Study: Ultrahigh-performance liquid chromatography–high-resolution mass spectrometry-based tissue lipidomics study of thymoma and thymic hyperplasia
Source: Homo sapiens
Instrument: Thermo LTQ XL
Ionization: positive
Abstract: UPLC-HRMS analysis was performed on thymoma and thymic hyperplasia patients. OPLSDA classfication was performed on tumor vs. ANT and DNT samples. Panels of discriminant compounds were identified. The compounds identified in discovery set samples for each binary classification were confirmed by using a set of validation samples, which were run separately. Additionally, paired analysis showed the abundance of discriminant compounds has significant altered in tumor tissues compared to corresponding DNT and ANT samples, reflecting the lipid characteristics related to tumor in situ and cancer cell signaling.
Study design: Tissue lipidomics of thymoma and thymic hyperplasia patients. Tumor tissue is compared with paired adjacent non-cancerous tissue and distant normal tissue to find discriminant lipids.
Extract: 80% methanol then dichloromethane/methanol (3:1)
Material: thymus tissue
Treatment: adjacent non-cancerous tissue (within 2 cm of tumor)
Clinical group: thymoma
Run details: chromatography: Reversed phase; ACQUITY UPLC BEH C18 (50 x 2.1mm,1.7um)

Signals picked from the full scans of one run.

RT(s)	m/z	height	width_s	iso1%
53	388.392	5.6e3	19	32
53	590.423	3.1e3	9	-
53	492.402	2.3e3	24	-
53	678.476	1.7e3	14	-
53	200.128	1.5e3	11	-
53	520.433	1.3e3	12	-
53	398.324	1.1e3	30	-
53	283.282	1.1e3	11	-
53	155.117	1.1e3	23	-
54	457.434	3.3e3	35	-
54	158.081	3.1e3	39	-
54	634.449	2.0e3	11	-
54	414.320	1.9e3	12	-
54	398.230	1.8e3	26	-
54	496.337	1.8e3	25	-
54	788.535	1.7e3	14	107
54	532.352	1.6e3	12	-
54	490.918	1.4e3	11	-
54	403.395	1.4e3	16	-
54	811.048	1.3e3	19	-
54	540.445	1.1e3	9	-
55	502.372	2.5e3	15	-
55	413.264	2.1e3	11	-
55	141.102	1.9e3	53	-
55	439.056	1.1e3	10	-
56	488.392	6.5e3	30	-
56	502.313	4.9e3	20	31
56	431.382	3.8e3	27	-
56	198.647	2.6e3	9	-
56	429.361	2.2e3	11	-
56	425.360	2.0e3	41	-
56	384.335	1.8e3	44	-
56	832.559	1.7e3	20	-
56	666.371	1.5e3	11	-
56	237.096	1.5e3	20	-
56	391.271	1.4e3	12	-
56	355.038	1.4e3	27	-
56	242.175	1.4e3	58	-
56	301.140	1.3e3	16	-
56	338.328	1.3e3	17	-
56	157.169	1.2e3	22	-
56	760.218	1.1e3	7	-
57	338.340	2.8e3	42	-
57	766.520	1.8e3	9	78
57	153.101	1.7e3	9	-
57	185.164	1.3e3	24	-
57	610.182	1.2e3	11	-
57	592.369	1.2e3	29	-
57	190.828	1.1e3	8	-
58	470.418	5.0e3	38	33
58	682.360	3.3e3	10	-
58	393.289	1.8e3	49	-
58	196.667	1.1e3	41	-
58	722.996	1.0e3	7	-
60	416.371	5.5e3	38	25
60	273.493	3.6e3	38	-
60	198.634	1.9e3	15	-
60	494.968	1.5e3	31	-
60	158.963	1.4e3	18	-
60	1142.259	1.2e3	30	-
61	122.125	4.2e3	15	-
61	144.981	2.5e3	13	-
61	424.424	2.2e3	23	-
61	444.402	1.7e3	47	-
61	810.548	1.5e3	24	-
61	230.175	1.5e3	10	-
61	353.351	1.5e3	25	-
61	452.383	1.2e3	16	-
61	983.276	1.2e3	29	-
61	424.360	1.1e3	7	-
61	275.117	1.1e3	14	-
62	517.426	5.6e3	32	23
62	794.562	2.7e3	26	-
62	744.506	1.5e3	15	-
62	209.153	1.4e3	10	-
62	174.148	1.3e3	11	-
62	450.941	1.3e3	25	-
62	250.972	1.3e3	26	-
62	1111.628	1.2e3	7	-
62	683.363	1.2e3	8	-
63	380.335	1.6e3	41	-
63	224.956	1.3e3	29	-
64	464.371	6.9e3	40	30
64	177.037	1.9e3	6	-
64	554.173	1.8e3	5	-
64	101.107	1.7e3	12	-
64	237.086	1.5e3	6	-
64	436.354	1.5e3	7	-
64	126.110	1.5e3	19	-
64	182.117	1.4e3	17	-
64	152.107	1.4e3	7	-
64	185.172	1.1e3	15	-
65	402.392	5.0e3	13	25
65	167.081	1.7e3	67	-
65	650.435	1.5e3	15	-
65	178.122	1.2e3	13	-
66	389.395	1.8e3	11	-
66	223.075	1.6e3	29	-
66	136.075	1.6e3	27	-
68	102.130	2.1e3	19	-
68	217.190	1.4e3	13	-
68	666.365	1.4e3	26	-
68	169.133	1.1e3	8	-
69	204.122	2.1e3	31	-
69	320.315	1.5e3	38	-
69	310.988	1.4e3	21	-
69	102.132	1.1e3	5	-
70	102.132	1.1e3	9	-
71	258.169	1.4e3	18	-
71	184.133	1.3e3	33	-
71	225.196	1.2e3	29	-
71	572.487	1.1e3	18	-
72	198.637	3.5e3	10	-
72	126.091	1.3e3	52	-
72	182.165	1.2e3	18	-
72	189.101	1.1e3	31	-
72	151.086	1.1e3	8	-
73	157.133	2.0e3	13	-
73	256.263	1.7e3	15	-
73	152.081	1.5e3	23	-
73	258.206	1.3e3	37	-
73	315.458	1.2e3	22	-
73	267.065	1.1e3	17	-
73	634.451	1.1e3	7	-
73	188.164	1.1e3	13	-
74	250.971	1.2e3	10	-
76	130.049	1.6e3	59	-
77	306.242	1.5e3	30	-
77	260.185	1.3e3	15	-
78	391.272	1.6e3	18	-
78	325.064	1.3e3	32	-
78	254.159	1.3e3	16	-
78	143.117	1.2e3	12	-
79	281.117	1.6e3	17	-
79	504.970	1.6e3	104	-
79	280.096	1.3e3	16	-
79	241.523	1.3e3	22	-
79	352.232	1.1e3	18	-
80	129.065	1.8e3	13	-
80	170.117	1.6e3	85	-
80	458.345	1.3e3	22	-
80	531.064	1.2e3	30	-
80	225.148	1.2e3	62	-
80	452.921	1.1e3	21	-
81	280.263	1.7e3	15	-
81	151.086	1.5e3	49	-
81	555.025	1.3e3	19	-
83	198.641	3.7e3	10	-
83	237.096	1.4e3	28	-
83	312.929	1.3e3	21	-
83	145.108	1.2e3	13	-
83	162.075	1.1e3	13	-
84	196.749	5.3e3	16	-
84	429.372	2.0e3	23	-
84	158.096	1.8e3	10	-
84	132.137	1.4e3	31	-
84	146.165	1.1e3	14	-
85	274.201	1.5e3	23	-
85	210.133	1.4e3	36	-
85	200.127	1.3e3	80	-
87	120.055	1.4e3	39	-
87	286.200	1.3e3	23	-
87	1142.256	1.1e3	9	-
88	132.103	1.7e3	20	-
88	237.086	1.3e3	26	-
88	211.144	1.3e3	10	-
90	198.649	2.2e3	13	-
90	130.049	1.7e3	23	-
91	167.081	1.6e3	12	-
91	155.081	1.5e3	45	-
91	230.175	1.1e3	16	-
92	142.086	2.0e3	61	-
92	104.125	1.7e3	30	-
92	156.138	1.7e3	45	-
92	217.190	1.5e3	55	-
92	216.159	1.4e3	31	-
92	158.165	1.3e3	15	-
92	490.917	1.3e3	45	-
92	284.170	1.3e3	20	-
92	177.037	1.2e3	9	-
93	429.388	1.8e3	7	-
93	157.169	1.4e3	36	-
93	250.971	1.4e3	32	-
93	197.091	1.3e3	7	-
93	393.289	1.2e3	7	-
93	165.102	1.2e3	13	-
94	196.751	4.5e3	7	-
94	102.131	1.6e3	12	-
94	257.174	1.6e3	51	-
95	185.091	1.1e3	46	-
95	140.070	1.1e3	8	-
97	152.070	3.3e3	10	-
97	432.278	1.6e3	41	-
97	196.125	1.3e3	18	-
97	227.138	1.2e3	6	-
98	196.746	4.4e3	9	-
98	129.065	1.9e3	53	-
98	154.072	1.1e3	27	-
98	167.081	1.1e3	16	-
99	157.097	1.5e3	58	-
99	153.102	1.4e3	33	-
99	306.242	1.3e3	18	-
99	352.232	1.2e3	15	-
99	142.122	1.2e3	15	-
100	198.631	1.4e3	7	-
100	155.117	1.3e3	21	-
100	319.303	1.1e3	13	-
101	196.752	3.8e3	9	-
101	794.548	2.2e3	34	-
101	208.133	1.6e3	52	-
101	325.064	1.3e3	14	-
101	636.394	1.2e3	22	-
102	196.749	5.0e3	39	-
102	198.638	3.0e3	42	-
102	429.371	1.7e3	6	-
102	388.252	1.6e3	147	-
102	188.070	1.3e3	16	-
102	131.081	1.3e3	43	-
103	131.162	1.8e3	5	-
103	242.175	1.3e3	28	-
103	409.016	1.3e3	12	-
103	196.829	1.1e3	26	-
103	476.304	1.1e3	14	-
105	157.133	2.0e3	12	-
105	834.245	1.4e3	12	-
105	143.117	1.4e3	30	-
105	966.080	1.3e3	6	-
106	152.081	1.4e3	7	-
106	147.055	1.4e3	13	-
106	156.138	1.3e3	9	-
106	189.086	1.2e3	13	-
107	198.644	2.4e3	34	-
107	145.096	1.2e3	65	-
107	288.216	1.1e3	16	-
107	146.164	1.1e3	7	-
108	138.091	2.8e3	35	-
108	204.122	1.4e3	36	-
108	371.297	1.2e3	7	-
109	429.378	1.9e3	16	-
109	618.303	1.8e3	15	-
109	966.096	1.5e3	15	-
109	169.076	1.3e3	12	-
109	154.072	1.2e3	20	-
111	118.087	2.0e3	16	-
111	202.143	1.3e3	51	-
111	171.112	1.3e3	18	-
112	102.125	4.5e3	6	-
112	393.290	1.4e3	13	-
112	174.148	1.4e3	29	-
112	296.258	1.2e3	46	-
112	158.096	1.2e3	19	-
113	209.153	1.4e3	44	-
114	236.112	1.9e3	51	-
114	167.081	1.7e3	26	-
114	280.096	1.4e3	18	-
114	241.527	1.2e3	15	-
115	190.107	1.5e3	85	-
115	414.319	1.4e3	57	-
115	202.107	1.4e3	53	-
116	215.164	1.6e3	70	-
116	127.049	1.5e3	14	-
116	315.463	1.1e3	14	-
116	522.883	1.1e3	8	-
116	182.103	1.1e3	23	-
118	237.096	1.4e3	34	-
118	142.026	1.1e3	26	-
119	130.049	1.5e3	5	-
119	112.094	1.4e3	27	-
119	155.081	1.4e3	25	-
119	142.122	1.3e3	14	-
119	302.268	1.2e3	12	-
119	126.110	1.2e3	7	-
119	158.164	1.1e3	9	-
120	214.252	1.5e3	26	-
120	216.159	1.4e3	13	-
120	409.016	1.2e3	9	-
120	256.263	1.2e3	27	-
120	267.065	1.1e3	27	-
121	198.635	3.1e3	7	-
121	570.356	1.2e3	22	-
121	181.096	1.1e3	16	-
122	137.070	2.2e3	22	-
122	132.065	1.6e3	54	-
122	531.064	1.4e3	7	-
122	258.169	1.4e3	34	-
122	438.347	1.3e3	19	-
123	429.368	1.8e3	6	-
123	444.403	1.5e3	40	-
123	189.102	1.5e3	51	-
123	494.967	1.2e3	41	-
123	241.521	1.1e3	6	-
125	125.985	6.7e3	54	-
125	198.642	3.4e3	57	-
125	120.055	1.5e3	44	-
125	162.076	1.5e3	37	-
125	237.096	1.4e3	22	-
125	280.096	1.3e3	28	-
125	450.941	1.2e3	14	-
125	555.025	1.1e3	18	-
126	196.746	4.4e3	8	-
126	124.075	1.5e3	62	-
126	168.102	1.2e3	14	-
126	183.076	1.1e3	12	-
127	196.117	1.7e3	106	-
127	368.423	1.5e3	20	-
127	286.201	1.4e3	20	-
127	182.165	1.2e3	10	-
128	112.094	1.9e3	19	-
128	153.102	1.7e3	132	-
128	592.369	1.2e3	32	-
128	104.126	1.2e3	37	-
128	258.206	1.1e3	15	-
129	518.915	1.5e3	7	-
129	425.360	1.2e3	9	-
129	152.081	1.1e3	20	-
130	177.037	2.0e3	39	-
130	302.232	1.1e3	29	-
132	146.980	2.4e3	47	-
132	429.354	2.0e3	7	-
132	185.128	1.3e3	13	-
132	432.278	1.2e3	12	-
132	127.049	1.1e3	16	-
132	288.216	1.1e3	22	-
133	149.128	5.6e3	10	-
133	259.965	1.9e3	60	-
133	177.102	1.7e3	104	-
133	230.175	1.4e3	23	-
133	634.450	1.4e3	42	-
133	141.958	1.1e3	35	-
134	196.751	4.2e3	7	-
134	375.364	1.4e3	42	-
134	198.650	1.3e3	13	-
134	198.123	1.3e3	46	-
134	196.828	1.2e3	51	-
135	218.060	3.1e3	29	-
135	198.639	3.1e3	20	-
135	610.182	2.0e3	17	-
135	178.158	1.5e3	47	-
135	305.302	1.5e3	50	-
135	169.076	1.4e3	47	-
135	332.330	1.3e3	37	-
135	196.667	1.2e3	33	-
135	237.085	1.1e3	14	-
136	144.981	5.0e3	26	-
136	272.221	3.1e3	56	-
136	167.117	1.4e3	43	-
136	156.138	1.3e3	28	-
136	102.054	1.2e3	7	-
136	216.159	1.1e3	50	-
137	156.149	1.8e3	40	-
139	398.231	1.1e3	62	-
140	314.341	1.2e3	11	-
140	158.096	1.1e3	7	-
141	141.065	1.6e3	153	-
141	310.987	1.4e3	27	-
141	383.398	1.3e3	29	-
141	105.069	1.1e3	8	-
142	167.081	1.9e3	49	-
142	678.476	1.3e3	32	-
142	143.117	1.1e3	15	-
143	215.163	1.6e3	44	-
143	126.091	1.3e3	33	-
143	237.097	1.1e3	7	-
144	196.748	4.5e3	9	-
144	436.349	1.9e3	28	-
144	118.087	1.6e3	13	-
144	140.070	1.2e3	12	-
144	306.242	1.1e3	27	-
146	202.143	1.6e3	84	-
146	184.132	1.6e3	16	-
146	450.941	1.3e3	13	-
146	409.016	1.2e3	35	-
146	298.346	1.1e3	21	-
146	284.170	1.1e3	22	-
147	185.164	1.9e3	16	-
147	429.355	1.9e3	7	-
147	966.040	1.6e3	13	-
147	118.088	1.6e3	12	-
147	162.112	1.3e3	22	-
147	254.159	1.2e3	18	-
148	184.073	4.7e3	13	-
148	170.066	1.9e3	75	-
148	166.122	1.6e3	77	-
148	154.072	1.4e3	47	-
148	202.086	1.4e3	37	-
148	315.445	1.1e3	14	-
149	267.065	1.2e3	19	-
149	165.102	1.2e3	42	-
149	210.133	1.2e3	9	-
150	171.112	1.6e3	39	-
150	242.175	1.5e3	44	-
150	202.107	1.2e3	60	-
150	424.361	1.1e3	9	-
150	296.258	1.1e3	15	-
150	188.164	1.1e3	27	-
150	312.929	1.1e3	33	-
151	217.191	1.5e3	39	-
151	204.122	1.2e3	21	-
151	147.055	1.2e3	21	-
153	429.349	1.8e3	16	-
